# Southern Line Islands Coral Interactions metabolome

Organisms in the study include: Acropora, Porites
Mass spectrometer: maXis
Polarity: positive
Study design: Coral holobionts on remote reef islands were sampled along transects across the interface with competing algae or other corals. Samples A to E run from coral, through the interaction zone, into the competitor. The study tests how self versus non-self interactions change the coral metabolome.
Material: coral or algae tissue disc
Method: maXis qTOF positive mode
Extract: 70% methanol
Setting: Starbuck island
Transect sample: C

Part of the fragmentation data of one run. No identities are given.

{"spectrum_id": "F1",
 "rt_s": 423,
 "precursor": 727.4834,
 "mz_values": [155.1095,193.1174,223.1705,273.2258,294.1880,303.1550,335.1347,378.9614,383.2120,413.2644,414.1561,414.2655,420.1765,448.2357,480.8085,567.9816,596.7059,609.2614,628.2422,645.2928,657.5249,725.4808],
 "intensity_values": [86.5,90.4,76.9,90.4,88.4,82.7,75.0,76.9,82.7,90.4,73.0,100.0,92.3,75.0,92.3,98.0,82.7,75.0,84.6,80.7,82.7,94.2]}

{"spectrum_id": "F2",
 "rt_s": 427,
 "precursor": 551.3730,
 "mz_values": [137.0967,180.0882,192.9515,209.0175,224.0813,254.2046,257.1197,270.3129,271.3180,275.1670,277.2064,278.0999,278.8937,279.2046,296.9699,368.0873,386.9732,397.1207,406.0989,446.0998,518.2164,549.3204],
 "intensity_values": [14.4,15.1,16.8,15.1,15.8,20.3,17.9,100.0,58.4,14.8,18.9,15.5,17.9,17.5,16.2,18.2,16.2,17.9,17.5,19.2,15.1,17.2]}

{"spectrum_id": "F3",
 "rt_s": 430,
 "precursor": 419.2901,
 "mz_values": [113.0615,123.1172,127.0340,135.0837,140.1420,142.0628,149.0289,155.0699,187.0697,190.1667,197.1293,237.1125,253.0637,290.1467,293.1321,316.9944,321.1183,328.0604,332.8652,333.1647,371.1794,417.1957],
 "intensity_values": [61.4,47.7,46.6,53.4,45.4,55.7,84.1,100.0,44.3,47.7,51.1,44.3,55.7,43.2,70.5,47.7,54.6,44.3,52.3,47.7,45.4,44.3]}

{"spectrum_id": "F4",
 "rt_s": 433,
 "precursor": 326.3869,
 "mz_values": [104.1065,105.0693,109.1060,111.0794,125.0971,132.0862,136.9313,137.0943,150.0939,165.0526,166.0436,170.1049,180.9973,184.2059,186.2201,187.2245,200.1642,205.0482,217.1519,263.0866,286.7929,300.2440],
 "intensity_values": [44.0,52.7,50.6,49.4,53.8,46.1,42.8,45.0,42.8,51.7,70.3,59.3,45.0,87.9,100.0,58.2,57.1,57.1,47.2,42.8,46.1,41.7]}

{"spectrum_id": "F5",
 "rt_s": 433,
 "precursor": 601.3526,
 "mz_values": [99.0460,154.1294,155.0113,195.1444,199.0395,235.1243,240.0943,245.1413,276.0622,294.3073,310.1743,314.0562,341.3030,342.3121,343.3177,348.9261,365.1375,400.2440,420.1967,421.2663,492.3519,548.7932],
 "intensity_values": [16.5,18.5,44.1,16.5,20.5,15.7,22.8,15.7,16.9,17.3,18.1,18.5,100.0,61.0,20.5,17.7,20.5,18.1,16.1,30.3,42.1,20.5]}

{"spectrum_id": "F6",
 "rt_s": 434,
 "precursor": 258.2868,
 "mz_values": [105.0714,109.1019,110.1000,116.9575,118.9200,121.0807,122.0968,136.9173,139.0073,156.1897,171.1059,172.0597,186.1289,198.9217,200.9311,201.9310,230.8350,234.9292,235.9309,236.9470,241.1566,252.9528],
 "intensity_values": [32.2,39.1,29.6,27.0,26.1,40.0,28.7,42.6,23.5,34.8,23.5,46.1,30.4,100.0,39.1,35.6,35.6,33.0,27.0,34.8,36.5,33.9]}

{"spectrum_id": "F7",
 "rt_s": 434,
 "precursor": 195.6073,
 "mz_values": [109.1040,110.0061,134.9449,136.0524,137.0571,140.1218,156.0803,156.9617,156.9792,159.0508,159.0733,160.0513,163.0897,165.0885,174.0841,174.9716,182.0594,186.0909,187.0152,191.1450,193.0732],
 "intensity_values": [20.4,29.2,64.3,20.4,34.3,15.3,73.0,100.0,25.5,34.3,37.2,40.1,38.0,35.0,29.2,26.3,38.7,29.9,35.0,24.8,27.7]}

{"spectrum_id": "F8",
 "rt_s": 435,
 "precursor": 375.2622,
 "mz_values": [109.0978,137.0548,157.0591,171.1112,176.8816,204.1404,211.1466,227.0647,240.1070,245.1416,261.1279,263.1290,263.1968,279.1233,301.6877,313.2353,317.1788,323.1545,328.9984,359.2382,360.2635,366.8171],
 "intensity_values": [92.9,100.0,63.2,73.7,64.9,66.7,82.4,75.4,80.7,92.9,80.7,75.4,63.2,73.7,100.0,100.0,66.7,71.9,68.4,70.2,75.4,87.7]}

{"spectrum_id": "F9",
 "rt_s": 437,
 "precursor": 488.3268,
 "mz_values": [120.9657,164.0061,176.9924,178.0004,192.9596,195.0039,205.0143,326.9582,364.9655,365.3020,366.3021,401.1689,427.2579,427.2932,443.2233,445.2684,446.2736,447.2799,448.3073,461.2236,462.2408,480.2515],
 "intensity_values": [14.9,5.6,87.1,10.2,6.1,12.6,4.6,5.0,5.9,8.6,4.7,5.0,11.6,7.9,7.4,100.0,27.8,12.2,7.9,11.7,5.9,4.7]}

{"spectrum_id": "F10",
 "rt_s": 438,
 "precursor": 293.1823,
 "mz_values": [48.0458,102.9270,109.0833,118.9190,118.9397,120.9122,136.9310,140.9241,142.9752,143.1323,146.9498,154.9433,172.9504,174.9468,176.9647,180.9548,190.9580,193.9649,194.9696,206.0969,208.0348,214.9914],
 "intensity_values": [18.6,22.5,20.3,100.0,19.9,20.3,93.2,19.1,19.5,24.2,19.1,57.6,33.9,30.5,19.5,20.8,18.2,26.3,19.9,19.1,22.5,21.6]}

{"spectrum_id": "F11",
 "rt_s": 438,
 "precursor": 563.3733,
 "mz_values": [99.0481,181.0450,195.1447,248.9205,277.1418,291.1205,291.2273,293.1721,294.1745,295.1735,296.1949,335.1459,401.2686,526.2473,561.3923,563.3804],
 "intensity_values": [6.1,4.8,4.1,4.3,7.0,4.1,6.3,100.0,19.8,5.6,4.9,4.6,5.0,5.8,10.5,4.6]}

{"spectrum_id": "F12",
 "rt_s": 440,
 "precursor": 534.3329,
 "mz_values": [109.1062,135.1232,158.0210,184.0693,207.9995,249.0808,258.8880,282.2981,328.3037,350.2813,367.3223,417.2164,429.2741,430.2736,447.2820,448.2875,449.2924,449.2973,464.2438,496.3383,531.3815,532.3843],
 "intensity_values": [17.7,20.5,17.7,31.4,23.9,16.7,17.1,20.8,18.4,20.1,19.5,17.1,53.9,23.5,100.0,31.7,17.7,29.7,16.7,18.8,52.2,17.4]}

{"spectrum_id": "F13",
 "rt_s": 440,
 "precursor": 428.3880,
 "mz_values": [99.0462,124.0865,131.0045,136.9198,141.0872,144.1008,159.1187,163.1061,164.9216,167.1383,176.9664,179.9789,185.9880,208.1353,223.1262,275.1838,323.1977,342.2042,350.3037,371.2470,389.2473,407.2589],
 "intensity_values": [67.9,56.8,51.9,54.3,56.8,55.6,62.9,56.8,51.9,51.9,61.7,65.4,51.9,56.8,58.0,75.3,59.3,53.1,67.9,92.6,56.8,100.0]}

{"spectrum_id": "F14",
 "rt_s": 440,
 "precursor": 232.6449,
 "mz_values": [103.0494,107.0887,123.0784,134.0702,135.0792,148.0820,166.0833,169.0142,175.0871,177.0935,184.0930,193.0624,193.0989,200.0971,202.1038,203.1010,212.1254,212.9204,214.1623,221.1284,223.0955,227.0990],
 "intensity_values": [25.0,24.0,31.9,25.5,22.5,23.0,63.7,25.0,37.3,22.1,100.0,22.1,99.5,25.0,24.0,23.5,27.0,23.5,22.1,41.7,35.3,29.4]}

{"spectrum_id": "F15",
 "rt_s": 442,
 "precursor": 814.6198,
 "mz_values": [153.1625,198.0526,257.7426,320.1918,349.2747,350.2765,351.2799,353.1777,406.2998,411.2493,418.2494,448.3140,466.3315,467.3266,484.4468,510.2778,543.2921,561.1769,571.2217,582.2917,630.2548,704.1068],
 "intensity_values": [11.8,17.1,13.7,11.8,100.0,79.8,14.9,17.7,13.0,15.2,12.1,14.3,46.3,31.7,11.8,14.3,12.1,12.4,14.0,14.3,13.7,15.8]}

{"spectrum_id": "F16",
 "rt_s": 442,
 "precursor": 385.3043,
 "mz_values": [113.0517,120.0078,123.0797,124.0820,139.0778,163.1483,164.0597,167.0739,179.1489,198.8938,219.2073,239.0843,248.1142,268.8942,308.0612,314.8755,325.1363,338.3198,344.6643,353.2077,370.2101,371.1988],
 "intensity_values": [67.9,71.7,73.6,71.7,69.8,75.5,90.6,69.8,81.1,77.4,86.8,75.5,69.8,92.4,77.4,69.8,75.5,75.5,100.0,83.0,71.7,84.9]}

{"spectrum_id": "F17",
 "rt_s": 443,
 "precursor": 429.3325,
 "mz_values": [103.0312,111.0440,123.1151,167.1048,168.9934,171.1035,175.0757,177.1597,209.1501,251.1204,289.3540,291.1648,293.2094,294.3079,308.0682,311.2870,324.9532,333.1886,357.2666,396.2569,401.2408,403.1767],
 "intensity_values": [69.8,79.4,69.8,61.9,58.7,65.1,58.7,81.0,61.9,65.1,100.0,63.5,68.2,66.7,88.9,100.0,61.9,68.2,77.8,60.3,60.3,63.5]}

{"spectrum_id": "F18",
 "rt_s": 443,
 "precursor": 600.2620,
 "mz_values": [89.0533,110.1022,133.9919,149.8699,176.9934,195.0022,238.0487,443.2549,444.2612,444.2903,445.2599,457.2894,458.2721,473.3004,475.2797,476.2802,498.3044,523.1825,525.1732,541.7346,555.2213,566.2159],
 "intensity_values": [8.2,8.2,7.4,7.9,25.0,100.0,20.9,19.0,15.9,7.7,9.0,12.7,7.2,11.2,19.2,17.5,7.2,24.2,8.9,7.2,11.4,9.0]}

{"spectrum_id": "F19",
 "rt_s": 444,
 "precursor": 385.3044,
 "mz_values": [114.0634,135.1115,139.8416,145.0172,145.1059,153.1255,156.0953,172.1124,175.1020,185.1230,198.0105,214.9202,215.1040,240.1533,243.2009,257.0975,305.2797,307.2442,341.1959,346.2104,355.2079,357.2176],
 "intensity_values": [78.8,88.5,61.5,88.5,92.3,88.5,75.0,76.9,94.2,61.5,84.6,84.6,80.8,100.0,61.5,65.4,100.0,78.8,65.4,73.1,67.3,67.3]}

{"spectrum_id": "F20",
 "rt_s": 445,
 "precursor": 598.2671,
 "mz_values": [91.0553,104.1085,105.1060,176.9916,195.0040,237.9991,262.1194,262.9224,383.1928,443.2465,451.2627,473.2949,476.2782,488.8417,523.1881,525.1754,526.1667,530.2976,532.3707,557.2092,566.2283,596.3679],
 "intensity_values": [24.7,36.6,36.1,35.6,85.1,25.3,29.9,25.3,26.3,31.4,24.2,100.0,29.4,25.8,30.9,46.4,25.3,24.7,49.5,29.4,26.3,29.9]}

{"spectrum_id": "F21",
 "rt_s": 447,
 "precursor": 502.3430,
 "mz_values": [120.9657,145.9991,163.1101,176.9946,191.1010,213.0103,215.0223,217.1141,260.8738,299.1521,341.0635,377.0772,379.3174,380.3112,388.2117,390.2968,399.2577,403.3004,441.2770,446.2675,459.2875,460.2943],
 "intensity_values": [34.3,19.2,20.5,67.6,21.9,21.5,19.6,22.4,20.5,21.0,21.0,26.0,51.1,20.1,22.8,23.3,23.3,22.8,33.8,20.5,100.0,42.5]}

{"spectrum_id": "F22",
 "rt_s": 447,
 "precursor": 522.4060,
 "mz_values": [65.9056,98.0958,104.1063,116.1067,118.1162,167.9806,184.0700,196.0747,202.0839,235.1237,236.7571,237.1082,283.6874,292.1163,294.1678,299.3449,311.6662,366.3865,395.2550,403.1885,463.2545,489.8147],
 "intensity_values": [11.5,16.3,17.3,100.0,12.3,30.6,18.5,17.3,14.8,12.3,16.3,11.8,13.5,13.5,11.8,14.3,13.0,12.0,13.8,11.8,17.5,13.3]}

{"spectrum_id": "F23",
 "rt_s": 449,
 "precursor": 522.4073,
 "mz_values": [98.0969,116.1091,156.9320,193.2062,196.0692,223.1351,235.1355,237.1464,238.0883,258.2766,265.0990,295.1861,328.6737,355.3169,374.1766,379.0511,390.0905,423.1974,431.3101,480.3248,518.3576,519.3370],
 "intensity_values": [33.3,100.0,34.1,34.8,33.3,38.6,38.6,37.9,34.1,33.3,33.3,42.4,36.4,43.9,35.6,40.2,37.9,40.9,34.1,38.6,47.0,38.6]}

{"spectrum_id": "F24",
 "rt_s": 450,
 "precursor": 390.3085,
 "mz_values": [115.0091,121.0982,123.0775,137.1317,149.0231,165.0860,221.0764,234.1094,235.1307,257.1071,262.0807,264.3119,286.8372,290.2789,292.8993,306.0766,319.1242,331.9000,346.8995,347.1813,356.8528,375.2744],
 "intensity_values": [86.8,83.0,94.3,77.3,100.0,86.8,75.4,98.1,79.2,84.9,100.0,77.3,79.2,84.9,86.8,73.6,75.4,75.4,86.8,90.6,79.2,88.7]}

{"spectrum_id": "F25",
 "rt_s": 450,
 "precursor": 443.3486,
 "mz_values": [85.1012,108.0898,109.0999,138.1007,144.1055,151.0735,202.0216,207.1085,209.1385,229.1508,240.1163,268.8582,305.1928,313.1860,317.1646,349.1719,350.3742,359.3348,379.1051,383.1733,393.1172,429.2951],
 "intensity_values": [70.3,87.0,94.4,74.0,98.1,100.0,64.8,77.7,77.7,72.2,94.4,90.7,83.3,77.7,64.8,77.7,96.3,70.3,66.7,87.0,74.0,66.7]}

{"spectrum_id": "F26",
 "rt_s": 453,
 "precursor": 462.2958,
 "mz_values": [107.9223,123.0422,162.1330,163.1076,215.1800,215.8228,222.0898,235.1339,266.1401,290.1366,304.8592,305.1790,321.1220,328.0172,330.9544,348.1909,397.3591,401.2422,415.1833,417.3260,460.2617,462.2966],
 "intensity_values": [57.5,56.2,55.0,61.2,55.0,68.8,61.2,60.0,96.2,55.0,62.5,58.7,57.5,71.2,56.2,67.5,55.0,53.8,62.5,63.8,57.5,100.0]}

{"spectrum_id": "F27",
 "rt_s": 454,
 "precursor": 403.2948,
 "mz_values": [107.0869,119.0899,131.0911,132.0888,133.0008,135.0808,137.0922,141.0707,145.1036,153.0567,159.0861,159.1188,161.1513,182.1031,185.1351,199.1477,201.1534,216.1915,255.1675,283.2487,304.1127,314.0851],
 "intensity_values": [58.5,57.3,74.4,57.3,65.8,61.0,54.9,57.3,68.3,54.9,59.7,56.1,65.8,54.9,86.6,100.0,58.5,57.3,61.0,74.4,57.3,64.6]}

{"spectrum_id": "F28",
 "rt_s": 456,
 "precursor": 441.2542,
 "mz_values": [113.0644,137.0945,143.0633,159.1137,175.0968,179.1095,182.9899,205.1427,208.1267,209.1185,232.9204,245.0483,254.0971,265.1800,274.9197,275.1277,278.2463,286.8946,307.1048,307.1606,381.0143,439.2120],
 "intensity_values": [100.0,94.3,79.2,75.5,96.2,73.6,88.7,88.7,94.3,86.8,83.0,71.7,92.4,90.6,77.3,79.2,100.0,81.2,83.0,81.2,71.7,77.3]}

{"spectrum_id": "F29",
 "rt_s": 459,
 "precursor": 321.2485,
 "mz_values": [95.0874,109.0626,119.0853,123.0798,133.0996,146.0619,149.0161,159.1113,168.9599,170.9397,184.0713,186.9856,211.0659,215.0547,228.8650,236.1484,245.0578,245.1856,249.1532,253.0736,263.1293,263.1552],
 "intensity_values": [95.8,68.8,77.1,77.1,91.7,72.9,77.1,81.2,68.8,66.7,62.5,66.7,100.0,93.8,89.6,75.0,77.1,97.9,70.8,100.0,93.8,72.9]}

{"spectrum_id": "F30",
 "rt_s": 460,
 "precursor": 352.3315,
 "mz_values": [93.0730,109.0996,112.1141,115.0967,119.0806,121.1005,122.0705,124.0842,125.0973,129.1521,135.0769,140.0748,145.1035,147.1181,175.1474,200.1252,203.9158,206.1473,224.1917,231.2103,235.1064,244.0927],
 "intensity_values": [37.5,100.0,50.9,40.2,42.0,65.2,48.2,39.3,54.4,39.3,38.4,38.4,39.3,41.1,42.0,37.5,38.4,39.3,39.3,44.7,37.5,42.8]}

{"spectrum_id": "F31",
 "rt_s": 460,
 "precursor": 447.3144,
 "mz_values": [97.0655,126.0630,135.1208,149.1350,211.1409,225.0986,243.9932,303.1969,307.2583,333.1631,357.2365,360.2976,361.7006,368.9092,369.2058,371.1873,387.2673,389.2635,389.3028,444.2148,445.3220,445.3901],
 "intensity_values": [43.0,32.2,30.6,34.7,33.9,33.1,34.7,33.9,33.1,34.7,33.1,32.2,30.6,31.4,32.2,34.7,36.4,33.9,40.5,47.1,100.0,43.8]}

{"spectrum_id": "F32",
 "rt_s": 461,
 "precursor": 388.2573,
 "mz_values": [105.0674,121.1004,131.0841,148.1092,149.0216,152.0757,161.1334,164.1080,176.1087,177.0881,178.1093,194.1181,194.1617,214.1360,216.0968,276.1193,276.1942,277.1814,282.8968,294.3248,319.0993,351.3734],
 "intensity_values": [25.1,63.7,26.9,55.6,47.4,29.8,29.2,28.7,64.3,25.7,31.6,76.0,26.9,33.9,60.8,100.0,76.0,32.7,28.1,25.7,28.7,27.5]}

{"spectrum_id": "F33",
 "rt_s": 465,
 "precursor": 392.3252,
 "mz_values": [121.0586,123.1192,127.1130,149.0242,150.0901,151.0879,173.0508,178.1223,190.0511,206.1183,206.1478,223.0514,235.1334,239.9278,245.2004,250.1808,262.1772,263.1782,265.1859,276.1953,279.1694,281.1883],
 "intensity_values": [6.0,5.8,5.6,8.9,8.9,5.8,5.7,8.0,5.5,6.1,9.3,6.2,6.0,7.2,5.5,6.2,100.0,14.7,5.7,16.8,5.7,5.5]}

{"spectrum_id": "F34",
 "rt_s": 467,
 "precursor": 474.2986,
 "mz_values": [108.0899,174.1236,175.0967,175.1236,195.1420,202.1209,209.0724,220.1251,221.1300,229.1147,238.1424,240.1379,242.1283,249.1906,259.1152,261.1665,286.8810,302.1415,321.7429,362.1541,378.4544,414.2525],
 "intensity_values": [24.0,42.0,25.0,23.5,24.0,100.0,22.5,37.5,21.0,24.5,37.5,21.0,23.0,22.5,31.5,22.5,23.0,94.5,21.0,28.0,24.5,30.0]}

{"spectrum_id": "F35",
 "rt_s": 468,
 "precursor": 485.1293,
 "mz_values": [123.0841,174.0842,182.0891,182.1213,184.0738,220.9374,221.0883,288.2750,293.1992,295.8463,302.1131,339.2099,380.2260,400.2606,407.1187,412.2792,412.8735,425.3455,431.2645,447.1433,461.2252,470.4048],
 "intensity_values": [90.9,96.4,87.3,96.4,78.2,74.5,92.7,72.7,72.7,100.0,94.6,76.3,81.8,81.8,72.7,81.8,87.3,76.3,74.5,90.9,78.2,81.8]}

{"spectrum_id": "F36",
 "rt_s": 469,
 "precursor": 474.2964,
 "mz_values": [105.0735,121.0961,149.0183,175.1187,202.1228,203.1118,220.1316,221.1327,224.1172,243.1420,263.1613,281.1187,287.1373,302.1320,307.1710,309.1065,322.9507,347.0998,354.2377,362.1625,415.2494,422.1457],
 "intensity_values": [23.3,23.3,24.3,22.8,100.0,39.6,37.6,23.3,24.3,23.3,23.8,23.8,24.7,60.4,23.3,26.2,23.3,25.7,33.2,54.0,25.2,33.7]}

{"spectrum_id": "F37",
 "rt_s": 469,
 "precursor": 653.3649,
 "mz_values": [163.1152,323.1904,393.3028,420.1973,433.2390,479.9452,480.2243,532.3600,533.3362,534.2927,549.3288,557.3033,561.2816,575.3144,576.3134,576.3528,593.3204,594.3270,609.4339,635.3430,636.3301,651.2315],
 "intensity_values": [20.6,19.8,28.6,20.2,24.2,20.6,20.2,22.2,33.1,24.2,28.6,21.4,32.7,62.1,27.0,27.0,73.0,22.2,24.2,100.0,45.9,28.2]}

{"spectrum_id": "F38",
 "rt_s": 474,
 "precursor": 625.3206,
 "mz_values": [123.0399,155.0922,158.9627,163.1481,195.0445,199.0902,219.0981,249.0711,276.1286,333.2065,334.2936,335.1967,350.9070,360.2444,361.2689,375.2820,460.8232,480.5075,552.2669,563.3570,565.2900,622.3781],
 "intensity_values": [68.7,67.2,65.6,70.3,70.3,81.2,92.2,67.2,62.5,67.2,84.3,70.3,100.0,75.0,65.6,73.4,67.2,62.5,73.4,67.2,85.9,62.5]}

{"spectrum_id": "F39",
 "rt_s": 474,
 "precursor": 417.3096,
 "mz_values": [98.9728,111.0795,130.0697,137.0990,142.0912,155.0674,160.0891,162.9220,165.0936,237.1676,241.0855,263.1127,279.1564,294.1471,299.2449,302.8918,335.1967,337.2148,373.1067,385.2135,399.2575,410.3011],
 "intensity_values": [90.0,81.7,66.7,83.3,100.0,81.7,71.7,91.7,80.0,70.0,85.0,80.0,75.0,73.3,66.7,90.0,83.3,75.0,81.7,75.0,73.3,86.7]}

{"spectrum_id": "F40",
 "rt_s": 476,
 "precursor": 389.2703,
 "mz_values": [97.0674,119.0526,123.1173,137.0572,149.0258,173.1350,198.1395,220.1365,238.1435,277.1485,279.1600,312.2148,329.1249,331.2007,333.1995,355.2606,371.2333,381.3407,387.2193,387.2491,387.2831,389.2700],
 "intensity_values": [41.7,27.8,39.6,31.9,32.6,27.1,44.4,28.5,27.1,70.1,27.8,38.2,27.8,28.5,29.9,28.5,31.2,40.3,29.2,30.6,29.2,100.0]}

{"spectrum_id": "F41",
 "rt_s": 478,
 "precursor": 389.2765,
 "mz_values": [109.0646,109.1083,141.0578,143.0610,144.0602,167.1048,187.1188,193.0900,231.1024,233.8782,234.9813,235.1278,246.0089,275.1145,276.1223,283.7579,294.3318,296.3209,326.2822,345.2336,387.2204,387.2479],
 "intensity_values": [75.0,83.9,73.2,80.4,96.4,78.5,73.2,76.8,76.8,80.4,73.2,83.9,75.0,85.7,78.5,100.0,76.8,76.8,83.9,78.5,82.1,78.5]}

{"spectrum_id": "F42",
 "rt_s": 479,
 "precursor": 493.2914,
 "mz_values": [80.9630,99.0541,141.0990,173.0800,185.0812,195.1365,207.1086,225.0794,227.9324,249.1845,323.1493,343.2159,349.8605,363.1860,369.0622,376.1929,418.2618,427.2689,433.2463,435.2655,451.3282,491.3213],
 "intensity_values": [52.0,44.0,48.0,47.0,49.0,48.0,49.0,75.0,50.0,49.0,51.0,53.0,49.0,56.0,54.0,46.0,47.0,47.0,88.0,100.0,46.0,55.0]}

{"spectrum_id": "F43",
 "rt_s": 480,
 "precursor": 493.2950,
 "mz_values": [123.0422,135.0052,138.1382,139.1013,171.0826,177.0908,183.0707,185.0848,196.0383,207.1028,234.1186,280.8518,320.1372,323.1509,373.1992,379.2176,415.2103,418.5141,433.2610,435.2167,435.2638,491.3365],
 "intensity_values": [38.5,35.0,42.7,44.4,38.5,36.7,38.5,100.0,44.4,41.0,35.9,48.7,53.0,47.0,39.3,36.7,36.7,47.0,41.9,39.3,57.3,36.7]}

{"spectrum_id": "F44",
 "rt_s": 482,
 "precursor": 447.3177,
 "mz_values": [144.0766,155.1169,165.1677,196.0463,220.0092,226.0069,255.0652,257.0398,261.0632,277.1480,291.1643,309.1901,315.2248,333.2244,369.3025,404.1638,406.0907,419.1811,426.1703,445.2453,445.3242,445.3674],
 "intensity_values": [40.6,45.3,28.4,34.4,29.7,31.1,34.4,33.8,31.8,31.8,29.1,33.1,30.4,28.4,53.4,27.0,35.8,30.4,29.1,27.0,100.0,30.4]}

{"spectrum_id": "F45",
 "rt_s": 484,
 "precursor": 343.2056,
 "mz_values": [87.9636,91.0573,105.0003,110.9750,129.0686,133.0986,144.0890,147.1152,151.0102,157.1117,161.0933,178.9978,179.0405,193.0546,193.0880,199.1384,207.0344,211.0661,215.0635,243.0679,244.1303,307.1296],
 "intensity_values": [72.0,58.1,73.1,91.4,100.0,50.6,50.6,51.6,60.2,51.6,50.6,52.7,64.6,75.3,51.6,51.6,50.6,51.6,57.0,52.7,54.9,53.8]}

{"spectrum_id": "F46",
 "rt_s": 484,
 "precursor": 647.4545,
 "mz_values": [327.2177,328.2210,343.1953,344.1983,345.2018,361.2055,362.2080],
 "intensity_values": [7.9,6.4,100.0,23.1,4.4,21.3,5.0]}

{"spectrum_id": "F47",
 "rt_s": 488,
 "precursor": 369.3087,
 "mz_values": [98.9886,109.0978,114.0888,149.1287,163.1100,166.0951,167.0403,183.0544,200.1532,201.0468,201.8858,213.0712,219.1776,225.0775,249.2125,251.1265,281.1686,319.1490,319.1939,323.2331,347.2516,351.1681],
 "intensity_values": [74.5,78.2,92.7,85.5,76.4,74.5,83.7,78.2,72.7,83.7,72.7,100.0,85.5,100.0,67.3,70.9,67.3,72.7,72.7,81.8,72.7,69.1]}

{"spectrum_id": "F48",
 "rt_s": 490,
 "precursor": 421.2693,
 "mz_values": [100.0828,117.0695,128.0416,139.0777,153.0531,157.0965,198.0890,216.2059,229.0665,235.1307,245.1136,247.0931,257.1071,265.1053,280.1984,321.1861,361.2237,363.1744,373.2299,397.1646,404.3243,419.2769],
 "intensity_values": [39.1,40.0,39.1,40.9,69.1,38.2,40.0,41.8,40.0,37.3,41.8,40.0,42.7,46.4,38.2,44.6,40.0,57.3,38.2,42.7,40.9,100.0]}

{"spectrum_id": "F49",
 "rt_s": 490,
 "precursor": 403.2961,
 "mz_values": [77.9049,111.0041,135.1323,150.1307,171.0722,196.1079,206.1015,208.1323,237.1095,238.0605,239.1180,249.1497,256.1251,306.3796,317.1355,319.2024,337.2119,338.2172,353.1515,369.2159,385.3269,401.3094],
 "intensity_values": [77.4,60.0,82.7,62.6,68.0,82.7,65.3,69.3,65.3,60.0,60.0,80.0,60.0,61.3,65.3,60.0,97.3,70.7,61.3,100.0,68.0,94.7]}

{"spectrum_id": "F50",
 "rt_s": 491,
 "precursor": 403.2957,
 "mz_values": [98.0680,129.0186,135.0834,153.0910,171.1388,179.1468,183.1160,205.1340,221.0734,235.1307,258.1453,265.1635,303.1586,345.2074,350.2885,369.2119,370.2136,385.2652,386.3081,387.2563,401.2712,401.3008],
 "intensity_values": [44.1,45.0,45.9,40.4,43.1,40.4,50.5,54.1,42.2,42.2,40.4,41.3,40.4,42.2,52.3,62.4,65.2,100.0,45.0,42.2,40.4,65.2]}

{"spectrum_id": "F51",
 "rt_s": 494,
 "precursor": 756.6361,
 "mz_values": [184.0695,255.1605,277.1413,279.1096,319.0242,320.1984,339.2314,369.2679,375.2211,376.3203,377.1771,403.2819,404.2893,404.3172,421.2499,443.2622,447.1005,455.2512,474.8087,489.4132,520.9836,651.3281],
 "intensity_values": [36.6,25.7,25.1,25.7,25.1,27.9,33.3,25.1,35.0,100.0,27.9,46.5,82.5,37.2,35.5,38.3,26.2,25.1,30.1,26.8,25.7,30.6]}

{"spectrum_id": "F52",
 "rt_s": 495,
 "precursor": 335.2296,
 "mz_values": [93.0795,109.0666,109.1019,123.1150,136.0454,137.0921,139.0049,168.0276,168.9183,169.0373,175.9827,179.0694,185.0985,212.0527,221.0823,227.0916,227.1156,237.0910,261.0956,266.9816,283.0674,333.2283],
 "intensity_values": [39.3,42.7,35.0,36.7,47.0,35.9,32.5,100.0,32.5,42.7,39.3,49.6,38.5,36.7,34.2,36.7,31.6,35.9,36.7,35.0,41.0,35.0]}

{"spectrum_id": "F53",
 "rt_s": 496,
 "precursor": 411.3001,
 "mz_values": [112.9993,115.0752,122.1078,123.1172,131.0841,135.1138,137.1014,139.0730,140.0865,162.9347,181.0859,193.1230,205.1881,211.0742,265.1473,300.8343,302.2098,333.3264,335.2259,338.3671,369.2148,371.1525],
 "intensity_values": [100.0,31.5,18.9,18.9,18.1,19.3,18.1,16.1,16.1,19.7,20.5,15.4,16.5,21.3,18.1,20.1,16.1,19.3,22.8,20.5,18.9,15.7]}

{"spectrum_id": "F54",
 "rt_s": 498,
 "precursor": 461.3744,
 "mz_values": [125.0595,129.0663,130.9863,171.0671,197.0764,201.1232,218.1595,220.0982,243.1360,261.1635,269.1783,272.1909,280.9020,317.2712,333.1560,371.3370,391.2926,443.2758,443.3335,443.3608,459.3232,459.3597],
 "intensity_values": [65.6,64.2,67.2,62.7,62.7,62.7,80.6,65.6,64.2,83.6,67.2,61.2,62.7,65.6,70.1,73.1,62.7,65.6,65.6,100.0,89.5,61.2]}

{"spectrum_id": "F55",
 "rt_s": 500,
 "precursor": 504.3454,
 "mz_values": [146.0618,197.0792,213.1645,220.0421,234.1121,236.1310,237.1348,247.0952,252.1218,254.1413,279.1368,332.1815,388.2524,390.1923,392.2053,444.3071,445.3137,447.2362,483.3657,501.3925,502.3193,502.3852],
 "intensity_values": [34.3,49.0,38.5,35.7,43.4,86.7,44.8,51.1,58.8,72.8,36.4,65.8,34.3,56.7,100.0,81.2,52.5,42.0,37.8,91.6,59.5,61.6]}

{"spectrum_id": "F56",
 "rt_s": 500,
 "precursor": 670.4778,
 "mz_values": [117.0868,137.1039,168.1098,186.1292,224.1471,245.1792,273.1966,277.1519,279.1202,291.2362,302.2032,351.2262,352.1650,352.2323,352.8414,363.2506,403.7405,462.9325,486.9473,516.8363,617.4645,666.4105],
 "intensity_values": [55.1,51.7,67.4,56.2,66.3,62.9,53.9,50.6,47.2,57.3,48.3,100.0,47.2,57.3,53.9,49.4,71.9,56.2,49.4,60.7,50.6,47.2]}

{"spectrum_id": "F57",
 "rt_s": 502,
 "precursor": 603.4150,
 "mz_values": [99.0401,209.0751,221.1178,236.0960,292.1979,301.0656,305.1753,305.2101,321.2324,323.2188,349.2834,379.2174,419.3235,423.7582,425.3452,517.4377,521.4045,522.3828,543.3748,545.3675,600.4703,601.4541],
 "intensity_values": [86.4,81.3,94.9,83.0,76.2,98.3,100.0,89.8,89.8,76.2,91.5,84.7,78.0,84.7,88.1,83.0,86.4,81.3,88.1,79.6,79.6,96.6]}

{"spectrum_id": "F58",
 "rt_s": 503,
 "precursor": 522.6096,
 "mz_values": [123.0377,153.0491,175.0729,181.0816,185.1175,219.0032,249.1057,251.1012,301.1381,310.9497,322.2284,327.2856,431.3304,444.1641,455.2601,457.3178,465.2301,497.2959,519.3622,519.8420,520.3486,520.7706],
 "intensity_values": [71.5,68.2,68.2,85.7,85.7,68.2,71.5,68.2,68.2,69.9,80.9,90.5,100.0,71.5,93.6,82.6,68.2,66.6,85.7,68.2,80.9,73.0]}

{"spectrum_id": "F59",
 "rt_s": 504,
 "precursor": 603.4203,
 "mz_values": [127.0975,173.0956,173.1349,196.1358,201.1259,232.1039,253.1365,293.1684,331.1782,335.1459,349.3058,359.2291,401.2318,417.2649,488.3534,503.7884,506.3200,521.3818,543.3752,544.3844,578.3409,601.4367],
 "intensity_values": [59.5,44.8,41.4,36.2,38.8,38.8,40.5,37.9,38.8,45.7,39.6,48.3,37.9,40.5,39.6,41.4,39.6,52.6,100.0,53.5,40.5,44.8]}

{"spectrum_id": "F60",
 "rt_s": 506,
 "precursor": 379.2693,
 "mz_values": [44.9999,105.0696,116.1583,119.0874,135.0538,151.1079,169.1592,175.1469,188.0921,195.1004,218.1096,249.1029,249.9423,255.1357,279.1935,311.0871,313.0666,313.1969,327.8769,341.2661,361.2052,377.2488],
 "intensity_values": [79.0,84.2,73.7,80.7,100.0,71.9,68.4,77.2,82.5,80.7,77.2,79.0,71.9,77.2,68.4,68.4,80.7,71.9,68.4,73.7,68.4,70.2]}
